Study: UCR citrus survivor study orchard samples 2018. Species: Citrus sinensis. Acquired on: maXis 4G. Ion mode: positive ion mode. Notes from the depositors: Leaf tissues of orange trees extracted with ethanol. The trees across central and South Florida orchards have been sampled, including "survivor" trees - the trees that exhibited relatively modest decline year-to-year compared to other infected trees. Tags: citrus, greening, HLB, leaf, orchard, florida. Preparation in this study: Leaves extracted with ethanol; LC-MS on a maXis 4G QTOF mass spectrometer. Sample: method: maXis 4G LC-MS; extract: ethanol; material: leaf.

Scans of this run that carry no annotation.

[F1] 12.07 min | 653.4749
79.0535   33
137.0586   45
149.0981   23
203.1837   41
249.1884   22
253.1046   26
259.2033   23
277.1786   50
317.2048   97
318.2152   43
335.2526   36
351.2224   24
617.4776   22
651.4591   999
653.4724   319

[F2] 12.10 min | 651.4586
79.0557   20
109.0995   23
245.1601   17
315.7298   21
317.2092   100
318.2100   29
373.2345   40
391.2556   19
502.3121   22
523.3973   30
523.4466   26
611.4632   31
612.4692   17
613.4479   17
614.3416   18
617.4719   17
627.2849   17
648.4899   137
649.1013   43
649.4307   67
649.4863   83
651.4600   999

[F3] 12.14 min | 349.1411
123.0389   60
137.0648   63
139.0360   63
139.1091   63
154.9959   44
165.1238   50
185.0509   58
187.1372   44
191.0578   63
191.1044   106
211.0974   48
235.1328   113
243.0603   46
255.2401   67
257.0647   46
260.1015   60
291.1199   82
295.0547   96
325.9137   50
334.1932   58
347.1529   92
349.1413   999

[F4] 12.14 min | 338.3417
86.0953   51
93.0321   53
93.0724   77
95.0894   84
97.0655   72
97.1003   58
100.0738   55
109.1016   105
113.0941   58
128.1070   115
139.1480   53
142.1236   69
153.1295   56
168.1507   56
177.0940   62
205.1930   55
265.0937   51
303.3062   75
321.3199   121
322.3277   92
336.1830   52
338.3430   999

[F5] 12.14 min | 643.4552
117.0875   295
148.9902   371
187.1564   314
203.0332   307
225.0750   275
229.0798   314
269.1830   282
269.2080   320
335.2178   455
335.2568   416
350.2430   282
391.2409   512
422.2612   307
517.3867   333
518.3966   653
608.2706   410
640.4349   928
640.9429   999
641.3326   314
641.4453   794
641.5043   467
641.9453   512

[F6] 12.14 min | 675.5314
96.0871   40
107.0822   63
144.0760   46
192.1507   46
279.1200   47
349.1442   65
374.2675   40
389.2208   41
462.2272   68
479.3619   123
526.4114   43
548.4418   51
551.5029   100
552.4983   125
577.3392   43
657.5383   53
660.5367   43
672.3956   65
672.5004   158
673.4417   45
673.5107   413
675.5297   999

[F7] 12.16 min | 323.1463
99.0426   57
155.0825   153
175.0373   54
179.1021   66
185.1071   52
191.0612   54
197.0588   64
201.0519   55
211.0735   97
217.0453   69
225.0918   55
227.0714   93
241.0477   90
243.8865   87
244.0710   54
255.0675   202
271.0961   184
281.0506   52
281.0796   236
284.2613   54
321.1654   67
323.1462   999

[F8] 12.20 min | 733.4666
137.0582   206
161.0977   37
175.1132   44
183.0401   57
203.1775   70
231.1775   45
249.1818   79
271.1070   50
277.1789   355
278.1801   122
313.2722   61
323.1401   43
587.4568   34
589.3601   35
589.4474   999
590.4456   379
591.4568   79
604.5374   40
607.4543   93
608.4592   37
731.4169   46
731.5622   215

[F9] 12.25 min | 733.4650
135.0773   57
137.0586   373
138.0638   62
161.0954   84
165.0908   45
193.1191   46
221.1887   38
231.1752   93
249.1826   93
277.1803   494
278.1794   103
279.1860   54
313.2705   47
314.2777   54
351.2158   90
589.4469   999
590.4504   384
591.4501   128
607.4567   168
608.4558   56
608.4980   38
731.5560   100

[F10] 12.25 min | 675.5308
123.0395   42
145.1035   24
309.1668   21
323.1592   21
325.1304   25
335.2151   23
349.1375   32
351.1770   32
387.2779   23
391.2399   20
479.3575   54
551.5042   26
552.5048   37
560.5046   20
657.5162   74
658.5208   46
659.5328   34
672.5197   32
673.3447   33
673.5063   357
673.7823   31
675.5305   999

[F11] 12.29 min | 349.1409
80.9477   65
127.0034   62
151.0726   105
179.1469   62
193.0442   55
193.0803   60
195.0947   69
213.0453   88
233.0832   88
243.0664   79
249.1429   84
275.1172   79
282.8184   91
289.1437   62
291.1340   93
293.1353   110
301.0710   105
310.1030   74
329.1399   60
336.1956   62
347.2575   117
349.1442   999

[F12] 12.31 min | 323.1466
155.0807   59
171.0735   62
183.0767   58
184.8924   67
193.0829   72
194.0715   60
203.0333   67
211.0761   78
212.8553   56
213.0551   102
229.0470   72
239.0710   150
241.0492   172
255.0642   137
261.8959   79
269.0747   56
271.0967   133
281.0765   224
297.1081   66
299.0850   66
321.1687   89
323.1469   999

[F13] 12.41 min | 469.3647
123.0831   125
136.0484   96
137.0055   117
139.0756   98
163.0701   106
169.1208   90
173.2129   112
177.0896   90
181.0848   93
183.0660   144
184.1225   104
190.1339   96
223.0925   104
225.1429   170
238.1106   90
281.1327   98
319.1429   93
402.7076   101
407.2836   96
467.2242   303
467.3740   128
469.3633   999

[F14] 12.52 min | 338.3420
77.0364   74
95.0462   62
95.0838   159
107.0839   94
109.1049   64
123.0410   86
125.0198   74
125.0923   99
128.1052   118
135.1175   152
147.1217   92
149.1320   102
186.1392   62
212.2003   76
213.0945   69
226.2221   62
279.1561   94
280.1729   78
291.2350   64
303.3069   293
321.3128   127
338.3436   999

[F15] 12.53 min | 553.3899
119.0855   11
250.2511   18
262.2533   141
263.1979   24
263.2575   23
280.2649   18
313.1811   219
314.1866   42
315.1818   18
504.4713   21
516.4763   56
517.4768   11
518.4894   11
534.4883   105
535.4944   50
536.4991   34
537.5036   13
550.6301   100
551.3094   11
551.3772   13
551.6359   33
553.3911   999

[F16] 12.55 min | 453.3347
115.0761   22
123.0425   33
124.0457   28
137.0591   31
139.0297   25
181.0851   52
187.0369   852
187.1131   31
188.0363   29
195.0831   29
233.1798   25
236.1025   23
239.0836   25
240.2383   36
243.0959   27
268.1245   25
381.2291   23
411.1033   29
451.2214   48
451.2733   62
451.7065   26
453.3341   999

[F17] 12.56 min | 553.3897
94.0641   22
233.2274   25
245.2259   68
250.2518   116
262.2526   863
263.2559   146
272.2609   23
280.2639   110
281.2686   21
313.1817   216
314.1805   42
504.4768   58
505.4802   32
516.4792   238
517.4817   89
518.4837   22
534.4885   656
535.4919   264
536.5016   44
550.6291   148
551.6344   63
553.3909   999

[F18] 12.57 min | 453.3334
187.0366   767
188.0393   80
189.0393   15
205.0480   40
451.2206   20
453.3342   999

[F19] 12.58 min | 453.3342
187.0368   435
188.0410   35
189.0431   9
205.0484   20
451.2326   11
453.3347   999

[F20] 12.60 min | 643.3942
97.0575   49
108.0888   57
148.9956   204
159.9193   74
181.0856   60
218.2067   58
223.1375   79
269.1251   66
335.2456   48
387.1509   60
403.3922   57
517.3862   252
518.3929   172
519.3911   49
535.3914   54
618.8118   61
639.7696   47
640.4256   67
641.2734   85
641.3524   71
641.5370   64
643.3954   999

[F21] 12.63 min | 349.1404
80.0484   78
90.9755   73
123.0378   76
123.0795   98
126.0601   73
166.9999   88
179.0641   71
179.1415   154
184.8859   100
199.0417   71
235.1305   105
249.1371   71
254.0369   93
289.2519   90
317.8460   81
331.1145   88
331.1421   78
347.1405   139
347.1821   139
347.2211   161
347.2701   100
349.1432   999

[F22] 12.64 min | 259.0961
161.0582   28
173.0243   11
189.0548   45
200.0437   11
201.0540   39
202.0272   15
202.0604   14
202.0835   17
203.0316   24
205.0501   52
213.0507   13
217.0468   66
217.0807   17
226.0592   18
227.0706   62
228.0849   11
229.0500   176
231.0597   22
241.0871   17
243.0644   68
244.0700   55
259.0960   999

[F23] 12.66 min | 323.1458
109.0662   51
155.0832   64
168.0575   83
180.1180   62
197.0820   62
213.0501   57
239.0711   124
241.0462   130
241.0848   90
252.0925   52
255.0654   101
258.9376   66
265.0982   84
271.0960   48
271.1989   56
281.0797   160
297.1055   52
299.1026   58
312.1294   58
321.1248   108
321.1697   153
323.1451   999

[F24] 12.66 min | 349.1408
78.9807   52
81.0708   72
107.9648   48
144.9955   52
165.0886   54
169.1231   62
184.0733   48
186.9909   54
195.0567   44
197.1163   50
233.1117   60
235.0942   65
249.1133   65
289.1446   45
291.1607   50
292.1629   45
293.0981   55
347.1214   92
347.1480   58
347.1980   88
347.2563   106
349.1418   999

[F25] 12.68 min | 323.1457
85.0555   94
123.0379   113
151.0484   99
169.0960   120
207.0527   104
212.0877   127
214.0986   92
224.0833   99
227.0694   166
229.0492   136
239.0686   212
241.0498   223
266.1066   97
271.0993   110
281.0774   269
282.0797   186
285.1060   108
297.1101   173
311.1289   136
321.1346   214
321.1606   163
323.1459   999

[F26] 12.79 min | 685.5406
95.0853   49
119.0818   39
121.1027   26
123.0408   34
123.0776   39
135.1143   50
147.1185   40
159.1173   37
179.1420   498
180.1474   42
191.1410   27
193.1592   37
205.1585   75
331.2647   547
332.2681   92
333.2762   54
337.2747   70
405.2967   54
682.5135   31
683.3475   40
683.5075   69
685.5422   999

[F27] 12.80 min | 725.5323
123.1165   25
148.9981   46
181.0818   21
307.1505   26
337.2748   41
371.2501   65
372.2661   20
427.2793   134
445.2922   39
599.5019   90
600.5137   21
601.5046   27
685.4435   24
707.5228   373
708.5280   157
709.5377   48
710.5399   22
721.4780   22
722.4969   41
723.4815   37
723.5419   29
725.5361   999

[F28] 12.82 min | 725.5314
121.1039   18
148.9962   92
159.1151   19
179.1099   20
179.1387   19
337.2712   36
371.2559   109
405.2997   24
427.2812   79
428.2862   35
445.2862   59
599.5054   85
600.5058   67
601.4380   22
601.5029   24
685.4360   25
707.5238   381
708.5278   186
709.5374   25
722.4920   61
723.4924   61
725.5312   999

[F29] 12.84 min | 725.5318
148.9975   34
189.1628   27
236.1279   23
338.2800   29
371.2570   134
372.2598   30
427.2806   56
428.2915   24
445.2912   41
497.3625   35
555.1581   25
587.5447   25
599.5037   140
600.5111   44
601.5196   25
685.4403   52
707.5236   255
708.5294   140
709.5201   52
722.4875   30
723.4855   42
725.5355   999

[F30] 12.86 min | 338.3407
81.0672   72
83.0850   146
86.0730   74
93.0695   107
97.0986   74
111.0788   174
112.1199   100
139.1110   74
163.1445   125
165.0901   70
173.1495   72
194.0888   70
195.2153   90
210.0786   88
213.1640   70
233.1134   68
243.0617   72
296.1344   76
303.3073   125
319.2929   72
321.3147   140
338.3435   999

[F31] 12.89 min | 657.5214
80.9486   21
115.0770   20
135.1127   38
183.0448   23
235.1860   20
251.0811   20
293.1345   20
351.1864   24
360.2521   25
531.4092   73
532.4113   28
533.4319   43
601.4881   36
602.5023   56
626.4052   21
637.2737   22
654.4421   23
655.3493   71
655.4893   261
655.5601   49
655.5906   49
657.5236   999

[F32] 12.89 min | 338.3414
79.0537   380
83.0841   749
97.1021   500
109.1053   340
111.1156   469
123.0394   599
124.0473   360
125.1344   509
127.1094   350
137.0581   360
137.1313   370
163.0786   329
177.1597   389
190.9033   350
191.1830   419
203.1011   370
209.0786   999
217.0621   479
235.1603   350
303.3047   819
304.3292   370
321.3100   589

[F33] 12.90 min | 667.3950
81.0335   77
123.0449   64
148.9960   158
223.0959   55
287.1541   60
325.1229   60
345.2543   54
359.0247   59
409.1913   80
411.1533   69
443.2451   55
522.4160   71
541.3881   282
542.3834   100
543.3937   129
545.4199   147
601.4941   81
664.3730   58
664.5214   81
664.7015   86
665.5292   93
667.3964   999

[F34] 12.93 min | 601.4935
123.0416   24
141.1624   31
189.0520   25
218.9090   21
222.1141   21
235.1262   26
236.1212   24
252.1582   20
253.0937   23
253.1335   28
269.1317   20
295.1442   30
357.1439   23
392.2082   21
598.2834   22
599.2723   33
599.3104   37
599.3417   37
599.4229   29
599.4955   107
599.5479   45
601.4945   999

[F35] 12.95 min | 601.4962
111.0802   63
123.0382   82
135.1149   45
162.9964   36
179.0606   33
195.1804   33
206.1301   37
235.1325   39
242.1875   47
281.1187   33
294.1808   34
309.2184   34
343.1699   33
345.2380   52
469.2307   34
598.3100   38
599.2693   37
599.3171   73
599.4393   33
599.4839   50
599.5261   108
601.4944   999

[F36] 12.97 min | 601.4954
121.1001   30
123.0423   37
123.0732   32
137.0554   43
142.1698   28
153.0385   35
197.0801   34
241.1257   41
263.1255   40
267.9334   34
311.1532   55
312.3341   29
325.1587   53
415.2413   33
557.4588   29
583.4917   41
598.3030   35
598.3301   29
599.2646   46
599.3734   50
599.5076   138
601.4970   999

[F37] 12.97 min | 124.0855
100.9248   109
115.9635   218
116.9670   112
124.0854   999

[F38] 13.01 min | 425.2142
99.0766   155
107.0851   151
149.0157   144
165.0894   288
179.0680   332
195.1040   214
197.0739   184
217.0297   151
221.1193   159
223.0989   428
235.1234   166
237.1110   358
251.0882   217
295.1190   170
295.1545   173
307.1611   166
320.9225   173
327.2769   195
423.1815   173
423.2018   162
423.2409   402
425.2169   999

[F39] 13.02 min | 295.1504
123.0413   74
123.0856   72
137.0994   79
138.1318   69
158.9669   95
160.0367   203
177.0920   188
179.9610   83
195.1127   98
210.1477   69
221.1125   76
223.0931   86
231.0183   69
235.1285   117
237.1093   420
237.1431   91
238.1095   124
249.9475   88
268.1251   69
277.0936   122
293.1349   169
295.1533   999

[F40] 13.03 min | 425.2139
107.0457   110
121.0657   96
123.0388   134
137.0556   165
149.0981   182
161.0603   103
164.1187   100
165.0905   461
169.0440   108
177.0826   191
179.1062   120
181.0832   306
194.0881   98
217.1209   120
258.9676   115
295.1625   141
329.2015   96
360.2439   129
369.1319   98
423.1970   561
423.2307   545
425.2184   999

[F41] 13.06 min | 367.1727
81.0294   159
111.0810   155
122.0686   224
123.0398   228
137.0530   383
154.9962   159
179.0681   258
220.9568   177
237.1115   650
245.1056   190
248.1318   198
251.1268   151
265.1852   211
273.0639   155
279.1603   194
293.1394   344
308.1193   155
356.2608   177
365.1050   168
365.1553   379
365.2018   474
367.1682   999

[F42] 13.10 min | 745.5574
123.0414   68
148.9959   88
151.0754   68
177.0908   85
197.1287   86
219.1339   81
329.1523   88
369.2315   106
387.2530   64
415.2872   91
433.2869   112
471.2973   90
489.3170   200
599.5032   103
727.5572   150
729.5625   78
742.5109   130
742.7155   66
743.4564   143
743.6003   143
743.6913   67
745.5645   999

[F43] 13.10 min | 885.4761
127.0374   21
135.9816   22
181.0163   26
210.9701   32
223.0983   31
228.9759   30
242.2376   22
270.9888   115
288.9956   22
323.1931   47
325.2123   46
329.0266   138
329.1067   23
330.0215   22
449.3472   22
585.2742   28
605.2384   161
606.2401   27
607.2523   232
608.2515   99
882.1086   24
885.4750   999

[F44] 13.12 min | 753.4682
81.0676   79
119.0840   105
150.1380   61
337.2571   59
397.0960   93
397.1819   82
405.4496   61
443.2607   61
531.4001   119
532.3955   62
592.4403   79
609.4434   150
613.4845   152
625.5140   58
627.4562   587
628.4556   119
629.4796   103
630.4742   98
631.4975   98
735.4725   73
751.4597   84
753.4654   999

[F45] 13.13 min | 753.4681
81.0700   95
137.0943   106
148.9952   142
183.0388   79
237.1079   91
253.1463   62
263.2445   83
303.1437   70
491.3740   74
588.4723   62
609.4542   104
627.4576   376
628.4571   193
629.4693   121
631.4404   76
646.4785   67
735.4472   74
749.6016   72
751.4395   119
751.5112   165
751.5697   155
753.4667   999

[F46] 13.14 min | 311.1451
123.0391   346
137.0552   119
153.1267   119
154.9985   127
158.0736   143
181.0812   219
193.0897   307
195.1009   243
197.0657   135
199.0331   127
215.0726   167
228.0401   127
229.1044   191
235.1358   127
237.1127   255
253.1558   135
257.0798   187
265.1010   275
297.0326   151
309.1278   617
309.1668   354
311.1473   999

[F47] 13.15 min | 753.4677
81.0695   78
123.0415   38
148.9981   48
497.2259   43
531.4067   128
532.4052   42
559.3809   38
609.4548   111
610.4415   73
627.4604   371
628.4683   227
629.4644   81
631.4852   82
739.5596   40
750.4349   48
750.4932   55
750.5355   49
750.5771   44
751.4904   67
751.5355   73
751.5822   71
753.4708   999

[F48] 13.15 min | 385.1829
80.0574   143
123.0413   108
124.9906   114
137.0578   282
160.0473   128
164.0826   102
181.0810   204
191.0685   154
203.1461   122
207.0610   119
209.0807   122
213.0980   105
223.0938   111
255.1223   186
299.0554   117
313.1217   111
327.1611   128
337.0825   114
338.3396   172
359.0816   160
383.2012   585
385.1809   999

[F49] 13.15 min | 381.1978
95.0454   184
121.0601   232
123.0422   274
125.0635   149
126.0230   149
137.0553   402
155.0658   246
164.0835   357
179.0713   146
181.0850   149
203.0376   232
211.0995   180
249.1871   194
257.0765   371
271.0943   576
311.7037   153
313.1414   999
314.1505   493
321.1203   173
325.1481   198
379.1698   291
381.1977   808

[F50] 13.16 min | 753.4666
121.0601   62
148.9969   85
215.0330   52
409.1804   68
531.3008   54
531.4001   184
541.2623   51
609.4491   79
613.4835   126
625.5221   64
627.4606   297
628.4565   120
628.8078   54
629.4753   78
736.4781   66
749.6134   57
750.8444   52
751.2322   54
751.3843   60
751.5062   107
751.5744   139
753.4711   999

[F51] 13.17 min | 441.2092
116.0698   210
123.0397   999
137.0545   131
163.0770   319
181.0831   194
193.0839   207
195.1039   148
197.0790   171
209.0762   292
221.1003   233
237.1101   411
253.1003   181
289.1786   148
294.1375   135
309.1577   191
311.1414   141
355.1570   138
439.1691   181
439.2001   398
439.2252   605
439.2709   174
441.2072   611

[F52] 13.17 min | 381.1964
94.0654   90
123.0419   179
155.0739   88
171.0430   110
173.0643   90
203.0355   181
207.0575   84
215.0338   98
243.1063   102
251.1260   108
255.1229   114
257.0793   306
265.1038   120
267.1190   106
271.0901   92
281.0959   143
295.1508   169
313.1415   999
314.1477   310
379.1669   173
379.2068   173
381.1910   400

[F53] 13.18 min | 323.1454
123.0433   55
155.0819   40
158.9580   38
183.0766   43
213.0553   40
235.1283   67
239.0693   64
255.0616   52
261.8966   46
263.1203   53
265.1058   39
269.1109   38
271.0972   107
281.0791   221
285.1122   43
297.1078   78
299.0878   75
311.1296   52
320.8298   38
321.1660   132
321.2012   50
323.1475   999

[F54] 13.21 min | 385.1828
121.0540   134
123.0419   138
153.0847   138
167.0345   130
179.0689   232
179.1073   308
180.1119   141
195.0648   130
223.1017   138
233.1148   163
235.1311   134
255.1161   474
256.0697   141
271.1232   235
311.1411   163
313.0664   145
315.1466   300
327.1471   221
359.0685   130
383.1593   282
383.2040   214
385.1871   999

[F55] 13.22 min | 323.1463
130.9619   73
165.0732   73
167.0689   86
181.0622   90
183.0817   111
210.0593   81
212.0863   94
213.0524   79
233.8958   81
237.1102   92
241.0544   178
252.1145   75
255.0643   251
265.0771   75
265.1580   82
271.0959   77
281.0781   267
293.2203   81
297.1084   199
321.1308   75
321.1632   207
323.1486   999

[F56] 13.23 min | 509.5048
121.1099   211
226.2139   211
243.2387   208
244.2456   198
254.2480   716
255.2502   252
257.7211   205
273.0745   164
281.0763   256
281.2907   491
282.2793   999
283.2780   170
310.3128   262
351.1816   191
362.2450   174
377.1709   184
495.4955   164
507.2372   344
507.2560   338
507.2930   474
507.3332   290
509.5097   747

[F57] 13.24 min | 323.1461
161.0587   41
190.8759   37
193.0831   62
203.0181   40
208.1207   49
211.1119   40
231.0672   39
236.1625   36
239.0671   108
241.0599   51
254.0920   67
266.1190   42
267.1206   38
281.0800   140
282.2784   41
285.1070   70
297.1067   70
299.0823   101
305.1729   39
321.1259   41
321.1753   75
323.1468   999

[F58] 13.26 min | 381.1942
124.0332   117
135.0829   112
137.0563   133
196.1067   114
203.0222   121
209.0802   208
237.7707   96
255.1171   151
257.0824   256
276.1730   114
279.1163   146
285.1426   128
303.2064   105
307.1590   160
313.0953   110
313.1424   999
314.1470   162
343.2291   117
375.3027   117
379.1762   247
379.2061   263
381.1918   702

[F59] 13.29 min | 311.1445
113.0591   97
121.0612   113
125.0194   89
137.0556   264
139.0746   80
181.0802   217
195.0991   153
200.0524   84
209.0734   73
221.1125   230
225.0974   120
231.0967   84
237.1105   164
239.0886   122
256.2689   77
268.1072   97
269.0144   80
270.9857   86
285.1790   73
309.1278   591
309.1715   332
311.1425   999

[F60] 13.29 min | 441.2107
110.0652   129
111.1171   163
123.0409   996
137.0350   122
181.0842   241
193.0842   231
195.0995   275
235.1335   150
237.1022   224
239.0621   139
251.0848   245
251.1223   143
255.1174   139
290.1767   139
295.1111   197
311.1504   221
315.1191   126
353.1624   156
424.2387   156
439.2003   282
439.2350   547
441.2077   999

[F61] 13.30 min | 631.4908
99.0781   70
123.0241   66
197.0729   77
198.0860   66
219.0969   80
317.1715   67
319.2152   87
375.2461   100
416.0348   66
425.2211   92
433.2469   73
447.2123   90
461.2362   73
507.4029   69
533.8679   72
547.2828   70
561.2800   64
629.3183   80
629.3871   83
629.4761   278
629.5550   320
631.4932   999

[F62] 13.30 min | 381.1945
80.9471   60
85.0664   80
99.0797   61
179.1826   71
182.0888   83
193.0734   63
209.1090   83
211.0776   61
214.1000   71
251.1234   82
252.1345   96
307.1571   130
313.1413   999
314.1518   85
325.0704   61
339.1706   74
355.1842   69
379.1725   213
379.2082   221
379.2536   155
379.2883   82
381.1949   395

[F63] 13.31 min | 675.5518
123.0411   70
133.0835   38
135.1288   33
157.0500   32
195.1008   50
254.1476   37
267.0845   36
337.1961   34
349.1435   33
419.1895   31
419.3128   402
420.3091   61
431.4229   35
469.3557   33
479.3439   47
480.3522   72
600.5325   51
673.4582   58
673.5170   58
673.5386   67
673.8444   41
675.5501   999
